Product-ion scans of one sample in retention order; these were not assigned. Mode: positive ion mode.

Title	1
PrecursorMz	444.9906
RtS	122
|Ion m/z|Abundance|
|:-:|:-:|
|83.9980|45|
|84.0335|7|
|86.0492|33|
|101.0169|8|
|102.0011|44|
|103.9973|12|
|129.0385|9|
|129.9855|54|
|142.0174|19|
|147.0041|100|
|173.0439|9|
|183.0582|17|
|201.0217|9|
|240.9691|16|
|244.0160|99|
|245.0190|8|
|257.9899|21|
|258.9775|7|
|275.9918|7|
|298.9855|13|
|316.0408|24|
|342.0297|9|
END

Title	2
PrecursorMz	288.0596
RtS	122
|Ion m/z|Abundance|
|:-:|:-:|
|83.9964|2|
|86.0491|100|
|87.0519|7|
|105.9937|2|
|116.0102|5|
|118.0263|12|
|120.0205|4|
|129.0396|7|
|130.0029|2|
|130.0228|2|
|143.0504|6|
|144.0473|2|
|147.9700|2|
|158.0412|2|
|171.0310|21|
|172.0339|2|
|175.0238|18|
|176.0285|2|
|185.0034|3|
|197.0042|2|
|229.0513|3|
|288.0591|8|
END

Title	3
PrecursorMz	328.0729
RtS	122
|Ion m/z|Abundance|
|:-:|:-:|
|83.9952|1|
|86.0491|59|
|87.0504|2|
|116.0112|100|
|117.0153|5|
|129.0366|2|
|139.0559|2|
|157.0225|1|
|157.0935|3|
|183.0618|27|
|184.0666|6|
|185.0770|86|
|186.0793|10|
|195.0194|4|
|211.0454|23|
|212.0482|4|
|213.0600|43|
|214.0632|5|
|229.0481|12|
|244.0516|2|
|326.0559|4|
|328.0691|1|
END

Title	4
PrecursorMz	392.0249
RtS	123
|Ion m/z|Abundance|
|:-:|:-:|
|83.9975|33|
|84.0332|100|
|86.0489|82|
|102.0060|14|
|110.0133|19|
|120.0181|33|
|129.0385|41|
|129.9862|20|
|147.0032|12|
|149.9879|16|
|173.0109|36|
|197.0329|14|
|199.0134|27|
|215.0382|17|
|217.0179|42|
|226.0099|19|
|230.9901|14|
|243.0252|11|
|244.0130|27|
|245.0013|25|
|310.6922|10|
|380.6825|14|
END

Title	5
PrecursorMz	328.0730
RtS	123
|Ion m/z|Abundance|
|:-:|:-:|
|84.0351|3|
|86.0490|39|
|87.0519|2|
|103.9975|2|
|110.0143|2|
|116.0119|100|
|117.0162|5|
|120.0202|2|
|129.0391|2|
|132.9955|2|
|183.0625|31|
|184.0664|4|
|185.0054|1|
|185.0772|73|
|186.0797|10|
|195.0171|2|
|211.0462|24|
|212.0476|4|
|213.0599|39|
|214.0626|4|
|229.0466|12|
|326.0589|4|
END

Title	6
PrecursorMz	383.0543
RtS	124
|Ion m/z|Abundance|
|:-:|:-:|
|86.0507|8|
|127.0242|20|
|128.0234|3|
|155.0065|28|
|169.0528|7|
|183.0627|12|
|186.0330|3|
|189.0348|4|
|197.0374|16|
|211.0438|4|
|229.0478|98|
|230.0497|11|
|240.0589|3|
|252.0172|7|
|268.0419|4|
|270.0181|6|
|286.0442|100|
|287.0475|10|
|310.0701|4|
|337.0721|9|
|365.0513|3|
|383.0540|95|
END

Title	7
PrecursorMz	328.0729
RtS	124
|Ion m/z|Abundance|
|:-:|:-:|
|84.0336|2|
|86.0491|49|
|87.9906|1|
|103.9987|6|
|110.0151|2|
|116.0117|100|
|117.0135|4|
|129.0381|2|
|132.9931|3|
|157.0228|3|
|176.0111|1|
|183.0620|32|
|184.0637|3|
|185.0771|85|
|186.0816|7|
|197.0362|1|
|211.0452|20|
|212.0494|5|
|213.0600|44|
|214.0607|5|
|229.0477|11|
|326.0600|6|
END

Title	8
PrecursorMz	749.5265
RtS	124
|Ion m/z|Abundance|
|:-:|:-:|
|84.0347|5|
|86.0486|8|
|129.0383|9|
|129.9846|3|
|169.0531|4|
|215.0380|100|
|216.0422|10|
|234.9834|3|
|239.0384|3|
|240.0238|7|
|242.0366|5|
|243.0197|6|
|331.9921|7|
|337.9808|6|
|373.0015|5|
|436.9993|3|
|455.0060|36|
|456.0090|7|
|522.5247|35|
|523.0262|19|
|523.5291|6|
|713.0537|5|
END

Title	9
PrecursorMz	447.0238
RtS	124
|Ion m/z|Abundance|
|:-:|:-:|
|83.9984|8|
|86.0488|45|
|102.0020|15|
|103.9977|25|
|129.9856|9|
|142.0170|6|
|147.0054|17|
|181.0108|6|
|183.0608|32|
|201.0105|17|
|211.0449|21|
|219.0310|14|
|228.9938|36|
|244.0124|6|
|245.0145|4|
|257.9866|4|
|316.0422|59|
|317.0431|8|
|342.0280|40|
|343.0300|7|
|429.0240|3|
|447.0237|100|
END

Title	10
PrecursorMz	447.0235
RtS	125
|Ion m/z|Abundance|
|:-:|:-:|
|83.9967|5|
|86.0492|37|
|102.0020|5|
|103.9984|31|
|129.9839|4|
|147.0061|13|
|181.0106|6|
|183.0622|29|
|201.0129|18|
|202.0121|3|
|211.0446|20|
|219.0307|13|
|228.9948|34|
|229.9943|4|
|244.0156|5|
|314.0443|3|
|316.0404|71|
|317.0414|8|
|342.0285|41|
|343.0301|7|
|429.0195|3|
|447.0240|100|
END

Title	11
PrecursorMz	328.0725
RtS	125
|Ion m/z|Abundance|
|:-:|:-:|
|83.9986|2|
|84.0336|2|
|86.0490|58|
|87.0523|2|
|103.9966|5|
|116.0112|100|
|117.0144|5|
|132.9912|2|
|157.0194|2|
|175.0093|3|
|183.0617|31|
|184.0618|5|
|185.0768|80|
|186.0796|7|
|202.9913|3|
|211.0448|22|
|212.0462|4|
|213.0596|37|
|214.0610|3|
|229.0489|15|
|244.0521|4|
|326.0559|3|
END

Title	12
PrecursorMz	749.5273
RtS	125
|Ion m/z|Abundance|
|:-:|:-:|
|83.9981|7|
|84.0332|3|
|86.0479|7|
|129.0369|7|
|169.0547|4|
|215.0382|100|
|216.0395|12|
|242.0362|4|
|243.0221|18|
|314.0285|7|
|331.9931|4|
|337.9805|5|
|413.0479|5|
|436.9993|4|
|455.0083|33|
|456.0056|8|
|522.5269|31|
|523.0304|12|
|523.5331|6|
|542.0348|5|
|713.0626|5|
|714.0620|3|
END

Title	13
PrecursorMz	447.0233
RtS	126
|Ion m/z|Abundance|
|:-:|:-:|
|86.0492|49|
|101.9998|4|
|103.9982|36|
|129.0376|3|
|129.9847|4|
|147.0042|3|
|181.0116|8|
|183.0612|33|
|201.0107|21|
|211.0452|23|
|219.0298|12|
|228.9943|33|
|229.9937|4|
|244.0161|5|
|246.9942|4|
|298.0399|4|
|316.0413|70|
|317.0433|5|
|324.0255|4|
|342.0276|53|
|343.0272|11|
|447.0229|100|
END

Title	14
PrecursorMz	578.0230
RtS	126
|Ion m/z|Abundance|
|:-:|:-:|
|110.0142|26|
|119.9866|48|
|120.0203|46|
|147.9693|19|
|155.0171|28|
|185.0045|21|
|215.0394|32|
|217.0234|45|
|229.0468|66|
|235.0087|26|
|245.0164|35|
|266.0011|39|
|314.0271|100|
|331.0106|42|
|331.9743|23|
|349.9781|51|
|363.0130|20|
|376.0181|43|
|428.0204|48|
|575.0212|78|
|576.0342|79|
|578.0239|36|
END

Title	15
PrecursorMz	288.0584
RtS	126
|Ion m/z|Abundance|
|:-:|:-:|
|83.9976|18|
|84.0354|9|
|86.0485|100|
|87.0501|7|
|98.0075|6|
|103.0007|5|
|105.9962|8|
|112.0295|6|
|116.0111|24|
|118.0258|9|
|120.0212|29|
|129.0347|10|
|132.0356|7|
|143.0459|11|
|158.0409|11|
|171.0284|17|
|175.0252|45|
|189.0334|11|
|195.0205|11|
|216.9803|5|
|217.0307|6|
|245.0144|6|
END

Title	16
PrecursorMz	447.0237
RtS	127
|Ion m/z|Abundance|
|:-:|:-:|
|84.0347|7|
|86.0494|48|
|103.9985|42|
|129.9838|7|
|181.0090|11|
|183.0609|34|
|201.0099|17|
|211.0459|20|
|219.0307|14|
|228.9927|37|
|230.0315|12|
|244.0166|8|
|246.9957|10|
|316.0413|60|
|317.0420|9|
|342.0273|55|
|343.0280|12|
|366.0328|15|
|378.0325|12|
|396.0322|12|
|432.0388|9|
|447.0229|100|
END

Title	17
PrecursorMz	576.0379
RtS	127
|Ion m/z|Abundance|
|:-:|:-:|
|110.0146|22|
|120.0193|23|
|155.0155|17|
|213.0233|32|
|215.0379|22|
|216.0198|10|
|217.0198|27|
|226.0142|10|
|229.0457|17|
|235.0076|17|
|245.0144|27|
|266.0016|27|
|314.0264|100|
|315.0270|16|
|331.0100|30|
|349.9795|17|
|363.0096|11|
|376.0183|11|
|420.0249|10|
|428.0177|33|
|468.0306|9|
|576.0334|58|
END

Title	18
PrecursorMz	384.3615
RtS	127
|Ion m/z|Abundance|
|:-:|:-:|
|83.9972|30|
|86.0484|16|
|101.0181|24|
|110.0145|100|
|155.0171|31|
|181.0104|10|
|183.0643|13|
|207.0277|12|
|217.0166|22|
|220.9954|6|
|235.0078|12|
|237.0166|7|
|247.9971|10|
|248.9843|16|
|259.0131|20|
|266.0000|30|
|296.0219|17|
|314.0259|10|
|315.0082|25|
|349.0214|10|
|363.0116|67|
|378.3613|10|
END

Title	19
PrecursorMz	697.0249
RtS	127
|Ion m/z|Abundance|
|:-:|:-:|
|102.0012|2|
|110.0124|2|
|129.0385|1|
|155.0160|2|
|166.9994|4|
|169.0522|4|
|194.9851|2|
|208.9935|1|
|212.9885|2|
|215.0383|100|
|216.0396|12|
|217.0159|4|
|266.0000|2|
|314.0249|3|
|337.9773|3|
|437.0031|2|
|455.0048|52|
|456.0068|15|
|576.0387|15|
|576.5378|8|
|577.0405|2|
|588.0316|2|
END

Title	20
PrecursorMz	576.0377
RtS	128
|Ion m/z|Abundance|
|:-:|:-:|
|110.0144|23|
|120.0196|18|
|155.0177|13|
|213.0225|26|
|215.0383|18|
|217.0225|24|
|229.0471|8|
|235.0082|15|
|244.0161|10|
|245.0146|25|
|266.0010|24|
|314.0263|100|
|315.0285|16|
|331.0083|27|
|349.9767|19|
|363.0123|12|
|376.0187|8|
|420.0287|15|
|428.0171|29|
|468.0320|14|
|468.5342|8|
|576.0344|71|
END

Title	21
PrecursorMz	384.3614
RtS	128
|Ion m/z|Abundance|
|:-:|:-:|
|83.9974|28|
|86.0492|20|
|101.0170|26|
|110.0144|100|
|155.0166|34|
|181.0113|7|
|183.0638|8|
|199.0121|8|
|207.0248|11|
|217.0172|23|
|235.0106|12|
|237.0146|10|
|248.9811|19|
|259.0143|21|
|266.0006|32|
|296.0253|18|
|314.0246|10|
|315.0082|29|
|349.0205|8|
|363.0114|63|
|364.0170|7|
|378.3593|10|
END

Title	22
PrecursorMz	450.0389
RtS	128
|Ion m/z|Abundance|
|:-:|:-:|
|83.9984|7|
|86.0494|22|
|128.0431|8|
|164.0264|9|
|194.0269|10|
|212.0279|9|
|215.0384|30|
|230.0303|41|
|253.0012|26|
|261.0026|15|
|282.9989|8|
|288.0598|11|
|366.0347|100|
|367.0375|20|
|378.0298|66|
|379.0301|11|
|396.0319|67|
|397.0336|18|
|414.0345|19|
|432.0367|37|
|433.0366|9|
|450.0388|11|
END

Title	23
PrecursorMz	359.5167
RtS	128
|Ion m/z|Abundance|
|:-:|:-:|
|83.9987|15|
|86.0494|43|
|103.9994|13|
|105.9938|37|
|112.0265|10|
|116.0117|10|
|147.0074|13|
|155.9997|21|
|183.0355|17|
|183.0580|15|
|188.0036|41|
|200.0566|11|
|201.9958|25|
|211.0440|11|
|212.9870|17|
|227.0082|22|
|243.0212|9|
|248.9858|11|
|254.9932|9|
|272.0102|100|
|312.0193|28|
|315.0334|56|
END

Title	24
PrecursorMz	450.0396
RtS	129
|Ion m/z|Abundance|
|:-:|:-:|
|83.9978|9|
|86.0485|23|
|164.0267|13|
|205.0385|7|
|207.0142|9|
|212.0275|10|
|215.0386|32|
|230.0317|46|
|253.0017|33|
|261.0022|12|
|282.9966|7|
|288.0606|9|
|315.0097|6|
|366.0346|100|
|367.0347|12|
|378.0286|53|
|379.0319|10|
|396.0317|59|
|397.0338|6|
|414.0354|16|
|432.0367|32|
|450.0383|9|
END

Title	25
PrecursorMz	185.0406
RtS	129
|Ion m/z|Abundance|
|:-:|:-:|
|83.9985|2|
|84.0352|11|
|86.0498|29|
|87.0506|3|
|97.0115|2|
|98.0081|2|
|98.0623|1|
|98.0796|1|
|101.0194|2|
|112.0546|2|
|114.0304|8|
|127.0186|1|
|129.0334|3|
|140.0370|12|
|141.0370|2|
|141.0747|2|
|147.0295|2|
|157.0581|13|
|158.0496|1|
|185.0413|100|
END

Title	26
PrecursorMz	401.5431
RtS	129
|Ion m/z|Abundance|
|:-:|:-:|
|83.9981|4|
|84.0341|41|
|86.0492|7|
|115.0272|4|
|129.0375|19|
|129.9849|12|
|136.0078|22|
|147.0045|30|
|155.0421|5|
|181.0472|8|
|182.0437|5|
|183.0620|7|
|200.0452|4|
|226.9964|15|
|233.0193|7|
|244.0161|100|
|245.0182|11|
|261.0028|8|
|281.0674|6|
|299.0699|25|
|300.0704|5|
|396.0813|12|
END

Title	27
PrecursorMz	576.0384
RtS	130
|Ion m/z|Abundance|
|:-:|:-:|
|110.0144|24|
|120.0194|13|
|155.0173|17|
|207.0288|7|
|213.0244|13|
|215.0372|10|
|217.0191|30|
|229.0473|5|
|235.0098|15|
|245.0153|20|
|248.9828|8|
|266.0010|27|
|314.0263|100|
|315.0257|14|
|331.0099|20|
|363.0109|15|
|420.0294|14|
|428.0201|21|
|468.0306|13|
|468.5344|8|
|573.0513|9|
|576.0361|54|
END

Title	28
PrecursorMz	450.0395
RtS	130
|Ion m/z|Abundance|
|:-:|:-:|
|83.9977|9|
|86.0488|19|
|137.9858|6|
|164.0267|8|
|207.0149|9|
|212.0288|7|
|215.0386|33|
|230.0322|39|
|253.0005|23|
|261.0013|9|
|282.9970|8|
|288.0587|8|
|366.0349|100|
|367.0366|14|
|378.0287|42|
|379.0263|8|
|396.0325|57|
|397.0342|10|
|414.0328|15|
|432.0366|26|
|433.0357|8|
|450.0358|10|
END

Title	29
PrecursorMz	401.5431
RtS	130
|Ion m/z|Abundance|
|:-:|:-:|
|83.9975|5|
|84.0342|38|
|86.0490|10|
|101.0535|5|
|129.0367|18|
|129.9837|10|
|136.0082|18|
|147.0037|25|
|155.0412|5|
|181.0483|9|
|183.0261|6|
|183.0595|6|
|197.0360|10|
|226.9966|15|
|233.0194|7|
|244.0161|100|
|245.0186|7|
|261.0021|9|
|281.0693|6|
|282.0516|5|
|299.0705|21|
|396.0797|12|
END

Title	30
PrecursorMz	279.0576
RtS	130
|Ion m/z|Abundance|
|:-:|:-:|
|83.9977|10|
|84.0343|43|
|86.0489|17|
|87.0521|3|
|101.0544|4|
|111.0346|3|
|116.0112|100|
|117.0129|5|
|129.0371|59|
|130.0407|5|
|183.0611|4|
|185.0740|3|
|197.0713|3|
|199.0595|3|
|208.0606|3|
|210.0629|4|
|212.0365|4|
|213.0280|3|
|230.0418|24|
|256.0476|10|
|257.0488|3|
|270.0543|4|
END

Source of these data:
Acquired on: maXis
Study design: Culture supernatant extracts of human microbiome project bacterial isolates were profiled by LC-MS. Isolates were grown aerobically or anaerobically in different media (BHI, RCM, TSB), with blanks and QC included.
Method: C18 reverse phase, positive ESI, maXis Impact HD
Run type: blank
Project: HMP cultures full set
